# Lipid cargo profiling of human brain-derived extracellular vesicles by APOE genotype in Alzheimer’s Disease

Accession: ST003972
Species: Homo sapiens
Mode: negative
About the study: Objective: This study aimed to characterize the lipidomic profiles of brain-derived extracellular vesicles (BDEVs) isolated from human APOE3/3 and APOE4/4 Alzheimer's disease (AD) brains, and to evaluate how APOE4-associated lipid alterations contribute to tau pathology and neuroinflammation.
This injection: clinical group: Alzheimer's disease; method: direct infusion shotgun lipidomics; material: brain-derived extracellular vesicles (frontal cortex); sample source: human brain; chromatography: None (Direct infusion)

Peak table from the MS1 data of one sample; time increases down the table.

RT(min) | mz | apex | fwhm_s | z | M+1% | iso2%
3.05 | 781.539 | 3.9e4 | 8 | - | - | -
3.05 | 842.630 | 3.9e4 | 9 | - | - | -
3.06 | 915.527 | 4.7e4 | 4 | - | - | -
3.06 | 877.675 | 4.6e4 | 9 | - | - | -
3.06 | 827.565 | 4.6e4 | 9 | - | - | -
3.06 | 762.508 | 4.2e4 | 8 | - | - | -
3.06 | 915.645 | 3.7e4 | 6 | - | - | -
3.06 | 874.546 | 3.6e4 | 4 | - | - | -
3.08 | 776.439 | 4.1e4 | 4 | - | - | -
3.10 | 914.587 | 4.9e4 | 25 | - | - | -
3.10 | 604.363 | 4.6e4 | 3 | - | - | -
3.11 | 886.512 | 4.7e4 | 35 | - | - | -
3.11 | 954.846 | 4.4e4 | 15 | - | - | -
3.11 | 853.510 | 4.2e4 | 10 | - | - | -
3.11 | 801.514 | 4.8e4 | 73 | - | - | -
3.12 | 823.567 | 4.6e4 | 27 | - | - | -
3.12 | 564.586 | 4.6e4 | 5 | - | - | -
3.12 | 971.946 | 4.5e4 | 5 | - | - | -
3.12 | 659.521 | 4.5e4 | 11 | - | - | -
3.12 | 859.665 | 4.3e4 | 8 | - | - | -
3.12 | 777.566 | 4.2e4 | 8 | - | - | -
3.12 | 671.467 | 3.9e4 | 7 | - | - | -
3.13 | 578.347 | 4.5e4 | 5 | - | - | -
3.14 | 657.580 | 4.5e4 | 10 | - | - | -
3.15 | 662.369 | 4.9e4 | 9 | - | - | -
3.15 | 835.571 | 4.1e4 | 15 | - | - | -
3.15 | 832.515 | 3.9e4 | 2 | - | - | -
3.16 | 648.354 | 4.6e4 | 17 | - | - | -
3.16 | 904.558 | 3.6e4 | 4 | - | - | -
3.17 | 855.525 | 4.0e4 | 7 | - | - | -
3.17 | 930.503 | 3.6e4 | 12 | - | - | -
3.17 | 825.310 | 3.2e4 | 10 | - | - | -
3.17 | 918.544 | 4.9e4 | 22 | - | - | -
3.17 | 842.630 | 4.8e4 | 4 | - | - | -
3.17 | 883.519 | 4.7e4 | 22 | - | - | -
3.17 | 636.390 | 4.5e4 | 6 | - | - | -
3.17 | 722.515 | 4.3e4 | 14 | - | - | -
3.17 | 842.518 | 4.3e4 | 3 | - | - | -
3.17 | 930.637 | 4.2e4 | 3 | - | - | -
3.17 | 729.228 | 3.9e4 | 4 | - | - | -
3.17 | 858.626 | 3.7e4 | 5 | - | - | -
3.18 | 776.438 | 4.8e4 | 9 | - | - | -
3.18 | 845.539 | 4.8e4 | 21 | - | - | -
3.18 | 861.664 | 4.2e4 | 4 | - | - | -
3.18 | 670.593 | 4.2e4 | 5 | - | - | -
3.18 | 706.396 | 4.0e4 | 12 | - | - | -
3.18 | 781.539 | 3.7e4 | 13 | - | - | -
3.18 | 844.500 | 3.2e4 | 6 | - | - | -
3.19 | 692.416 | 4.8e4 | 15 | - | - | -
3.19 | 805.505 | 3.7e4 | 3 | - | - | -
3.19 | 773.556 | 3.5e4 | 7 | - | - | -
3.20 | 579.280 | 4.9e4 | 3 | - | - | -
3.20 | 879.609 | 4.8e4 | 29 | - | - | -
3.20 | 851.529 | 4.7e4 | 18 | - | - | -
3.20 | 865.505 | 4.1e4 | 5 | - | - | -
3.20 | 901.630 | 3.2e4 | 5 | - | - | -
3.21 | 740.013 | 4.5e4 | 2 | - | - | -
3.21 | 835.629 | 3.5e4 | 8 | - | - | -
3.21 | 804.025 | 3.1e4 | 3 | - | - | -
3.22 | 787.857 | 4.5e4 | 17 | - | - | -
3.22 | 827.564 | 3.3e4 | 4 | - | - | -
3.23 | 631.510 | 4.1e4 | 11 | - | - | -
3.23 | 776.964 | 3.9e4 | 6 | - | - | -
3.24 | 685.611 | 4.7e4 | 18 | - | - | -
3.24 | 657.580 | 4.5e4 | 5 | - | - | -
3.24 | 868.502 | 4.4e4 | 6 | - | - | -
3.24 | 564.586 | 4.1e4 | 3 | - | - | -
3.24 | 644.961 | 4.1e4 | 6 | - | - | -
3.24 | 950.535 | 3.9e4 | 7 | - | - | -
3.24 | 559.143 | 3.5e4 | 9 | - | - | -
3.25 | 741.474 | 4.2e4 | 5 | - | - | -
3.25 | 729.228 | 4.1e4 | 5 | - | - | -
3.26 | 563.336 | 3.7e4 | 5 | - | - | -
3.27 | 827.523 | 4.8e4 | 15 | - | - | -
3.27 | 744.956 | 4.6e4 | 15 | - | - | -
3.27 | 710.974 | 4.2e4 | 4 | - | - | -
3.27 | 624.353 | 3.8e4 | 2 | - | - | -
3.28 | 670.593 | 4.3e4 | 6 | - | - | -
3.28 | 668.577 | 4.2e4 | 9 | - | - | -
3.28 | 636.389 | 3.8e4 | 6 | - | - | -
3.28 | 581.436 | 3.7e4 | 5 | - | - | -
3.29 | 664.385 | 4.7e4 | 30 | - | - | -
3.30 | 858.626 | 4.5e4 | 3 | - | - | -
3.30 | 762.508 | 4.2e4 | 6 | - | - | -
3.30 | 601.462 | 3.9e4 | 13 | - | - | -
3.30 | 915.646 | 3.6e4 | 5 | - | - | -
3.31 | 865.505 | 4.4e4 | 6 | - | - | -
3.31 | 861.664 | 4.1e4 | 4 | - | - | -
3.31 | 846.661 | 4.9e4 | 3 | - | - | -
3.31 | 752.562 | 4.3e4 | 3 | - | - | -
3.31 | 703.509 | 4.1e4 | 4 | - | - | -
3.31 | 560.331 | 3.9e4 | 7 | - | - | -
3.31 | 954.845 | 3.5e4 | 6 | - | - | -
3.31 | 812.582 | 3.2e4 | 5 | - | - | -
3.32 | 678.436 | 4.6e4 | 20 | - | - | -
3.32 | 666.401 | 4.1e4 | 12 | - | - | -
3.33 | 894.627 | 4.1e4 | 4 | - | - | -
3.34 | 644.961 | 3.4e4 | 3 | - | - | -
3.35 | 827.494 | 4.0e4 | 5 | - | - | -
3.35 | 624.353 | 3.4e4 | 3 | - | - | -
